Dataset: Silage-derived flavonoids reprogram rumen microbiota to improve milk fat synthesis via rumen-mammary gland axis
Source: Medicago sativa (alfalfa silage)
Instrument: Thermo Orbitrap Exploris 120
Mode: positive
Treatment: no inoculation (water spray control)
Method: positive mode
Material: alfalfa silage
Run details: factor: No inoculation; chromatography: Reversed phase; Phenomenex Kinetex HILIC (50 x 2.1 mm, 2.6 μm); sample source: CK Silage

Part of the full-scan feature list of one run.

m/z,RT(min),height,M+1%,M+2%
73.829,5.51,1.7e6,-,-
607.291,5.52,8.2e6,43,8
73.718,5.52,5.8e6,-,-
817.453,5.52,4.3e6,50,15
624.541,5.52,1.6e6,-,-
409.331,5.52,1.5e6,25,-
602.518,5.52,1.3e6,-,-
685.436,5.53,1.8e6,43,-
944.725,5.53,1.5e6,64,-
701.538,5.53,1.5e6,55,-
663.394,5.53,1.2e6,-,-
443.294,5.54,8.8e6,47,11
552.483,5.54,3.2e6,31,-
580.515,5.54,2.0e6,43,-
535.457,5.54,1.9e6,32,-
557.436,5.54,1.5e6,33,-
551.466,5.54,1.4e6,-,-
629.478,5.54,1.4e6,39,-
680.481,5.54,1.3e6,47,-
841.489,5.55,3.4e6,58,18
613.484,5.55,2.0e6,52,-
73.718,5.55,7.1e6,-,-
73.829,5.55,3.4e6,-,-
736.542,5.55,2.5e6,51,-
677.406,5.55,2.3e6,47,-
869.484,5.55,2.2e6,-,-
826.537,5.55,1.4e6,59,-
803.549,5.56,4.3e6,53,12
603.333,5.56,3.0e6,39,-
778.515,5.56,2.9e6,-,-
764.573,5.56,1.4e6,46,-
750.559,5.57,1.4e6,50,-
1094.829,5.57,1.3e6,81,27
377.305,5.57,2.5e6,28,-
508.457,5.57,2.3e6,32,-
536.488,5.57,1.9e6,42,-
513.413,5.57,1.6e6,30,-
432.383,5.58,4.5e6,28,-
491.430,5.58,2.5e6,31,-
591.333,5.59,4.5e6,41,10
488.446,5.59,1.3e6,35,-
552.501,5.59,1.3e6,-,-
75.075,5.59,1.3e6,-,-
623.208,5.59,5.5e6,-,-
733.432,5.59,3.7e6,50,-
111.200,5.59,1.7e6,-,-
626.211,5.59,1.6e6,34,-
870.487,5.59,1.3e6,64,29
570.509,5.60,6.9e6,45,9
624.214,5.60,3.9e6,-,-
625.207,5.60,2.4e6,-,-
583.473,5.60,2.0e6,39,-
1048.829,5.60,1.7e6,64,-
499.269,5.60,1.6e6,30,-
463.378,5.61,6.7e6,32,-
321.315,5.61,5.8e6,29,-
75.076,5.61,4.7e6,-,-
447.404,5.61,3.5e6,28,-
800.712,5.61,3.4e6,61,-
575.468,5.61,2.7e6,46,-
560.504,5.61,2.4e6,31,-
595.255,5.61,2.0e6,36,-
492.462,5.61,1.9e6,31,-
912.801,5.61,1.5e6,64,29
885.550,5.61,1.5e6,77,-
464.431,5.61,1.3e6,-,-
404.316,5.61,5.4e6,31,-
1024.829,5.61,4.6e6,62,30
903.562,5.61,4.5e6,56,24
649.660,5.61,2.6e6,61,-
1022.814,5.61,2.0e6,67,-
547.399,5.61,1.3e6,37,-
603.462,5.61,1.3e6,38,-
703.385,5.62,5.7e6,51,12
347.258,5.62,5.7e6,23,-
587.467,5.62,1.5e6,-,-
388.358,5.62,1.3e6,-,-
677.370,5.63,3.7e6,48,10
719.417,5.63,2.0e6,48,-
691.386,5.63,1.7e6,40,-
447.382,5.63,1.3e6,-,-
683.525,5.64,4.5e6,52,-
477.394,5.64,2.8e6,32,-
505.389,5.64,2.4e6,34,-
487.378,5.64,1.9e6,39,-
577.483,5.64,6.2e6,40,-
538.519,5.64,6.1e6,39,-
559.470,5.64,3.0e6,39,-
729.401,5.64,1.8e6,47,-
573.453,5.64,1.5e6,43,-
747.607,5.65,8.8e6,67,25
755.521,5.65,7.9e6,37,15
404.283,5.65,4.4e6,21,-
557.602,5.65,3.7e6,47,-
627.607,5.65,3.4e6,40,-
779.521,5.65,3.3e6,38,19
761.587,5.65,3.2e6,55,-
765.616,5.65,3.0e6,67,-
779.595,5.65,2.8e6,69,-
447.314,5.65,2.7e6,29,-
625.483,5.65,2.4e6,42,-
575.613,5.65,2.3e6,46,-
538.483,5.65,2.2e6,34,-
622.541,5.65,1.4e6,-,-
579.498,5.66,6.6e6,39,-
519.404,5.66,2.0e6,40,-
583.530,5.66,1.5e6,40,-
763.601,5.66,2.7e6,73,-
465.394,5.66,2.6e6,32,-
745.432,5.66,1.3e6,49,-
535.430,5.66,1.2e6,-,-
604.533,5.67,2.7e6,27,-
685.537,5.67,2.2e6,45,-
719.545,5.67,1.9e6,49,-
573.488,5.68,1.0e7,40,-
600.504,5.68,3.0e6,-,-
391.357,5.68,2.0e6,24,-
416.308,5.68,1.7e6,-,-
507.441,5.68,1.2e6,-,-
489.394,5.68,4.2e6,32,-
305.247,5.68,3.2e6,26,-
569.295,5.68,2.9e6,39,29
549.488,5.68,1.9e6,39,-
833.520,5.68,1.4e6,52,-
715.527,5.69,3.0e6,-,-
451.378,5.69,1.8e6,31,-
685.481,5.70,1.0e7,41,-
599.503,5.70,6.9e6,-,-
713.511,5.70,4.1e6,43,-
603.535,5.70,3.3e6,-,-
601.519,5.70,3.3e6,52,-
745.592,5.70,2.6e6,68,-
444.420,5.70,1.5e6,39,-
613.483,5.70,6.1e6,42,-
525.451,5.71,2.5e6,36,-
603.499,5.71,1.7e6,43,-
461.399,5.72,3.0e6,35,-
553.439,5.72,2.8e6,-,-
716.530,5.72,1.4e6,-,-
446.399,5.72,1.3e6,29,-
552.432,5.73,4.4e6,-,-
562.520,5.73,2.2e6,34,-
413.378,5.73,8.0e6,31,5
589.483,5.73,3.3e6,40,-
398.363,5.73,1.7e6,26,-
449.342,5.75,5.1e6,32,-
605.478,5.75,1.7e6,46,-
684.454,5.75,1.3e6,-,-
654.407,5.75,9.1e6,47,-
88.075,5.75,2.1e6,-,-
144.102,5.76,5.3e6,7,-
585.488,5.76,1.4e6,40,-
449.399,5.77,2.4e6,30,-
887.568,5.77,3.0e6,67,21
352.357,5.77,2.4e6,26,-
901.547,5.77,1.6e6,67,-
433.368,5.79,6.6e6,30,4
527.467,5.79,6.4e6,34,6
415.357,5.79,3.9e6,-,-
331.081,5.79,3.0e6,20,-
509.457,5.79,2.5e6,34,-
416.363,5.79,2.3e6,38,-
427.394,5.79,1.8e6,34,-
503.337,5.79,1.6e6,35,-
597.488,5.80,2.6e6,43,-
615.499,5.81,3.3e6,48,-
391.357,5.81,2.5e6,33,-
697.480,5.81,2.0e6,-,-
705.401,5.81,5.2e6,48,13
79.021,5.81,2.6e6,-,-
287.055,5.81,1.5e6,22,-
788.616,5.82,1.3e6,49,17
479.410,5.83,1.9e6,37,-
88.112,5.83,1.0e7,-,-
85.076,5.83,7.7e6,-,-
100.076,5.83,1.5e6,-,-
621.307,5.84,6.6e6,38,-
280.263,5.84,4.4e6,19,-
607.292,5.84,3.9e6,39,-
563.302,5.84,2.4e6,-,-
419.352,5.84,1.9e6,30,-
549.250,5.84,1.3e6,34,-
758.569,5.85,3.9e6,45,-
728.523,5.85,2.4e6,-,-
754.538,5.85,2.0e6,38,-
730.538,5.86,8.5e6,42,-
756.555,5.86,6.2e6,44,-
760.584,5.86,3.1e6,-,-
704.522,5.86,2.8e6,41,29
660.557,5.86,2.6e6,-,-
503.410,5.86,1.7e6,37,-
702.508,5.86,1.4e6,44,-
648.556,5.86,1.3e6,50,-
560.468,5.86,1.3e6,36,-
132.102,5.86,5.0e6,6,-
274.274,5.87,3.4e6,-,-
256.263,5.87,3.4e6,16,-
118.086,5.87,1.9e6,-,-
86.096,5.87,1.8e6,-,-
99.055,5.88,2.5e6,-,-
142.123,5.88,2.3e6,-,-
144.138,5.88,1.4e6,-,-
74.096,5.88,9.4e6,5,-
709.479,5.88,3.9e6,40,-
548.468,5.89,3.8e6,38,8
632.526,5.89,3.5e6,42,-
733.478,5.89,1.9e6,43,-
707.463,5.89,1.7e6,43,-
520.437,5.89,1.5e6,39,-
782.396,5.89,1.4e6,45,-
787.352,5.90,2.7e6,43,13
577.423,5.90,2.2e6,38,9
302.305,5.90,1.7e6,18,-
318.300,5.90,1.7e6,20,-
637.481,5.91,6.6e6,42,10
577.500,5.91,1.6e6,-,-
525.392,5.92,4.3e6,33,6
338.267,5.93,2.6e6,21,-
653.454,5.95,1.2e6,42,15
351.002,5.96,9.9e6,-,-
433.005,5.97,9.4e6,11,-
515.008,5.97,5.7e6,12,-
597.012,5.97,2.8e6,18,4
679.015,5.97,1.4e6,-,-
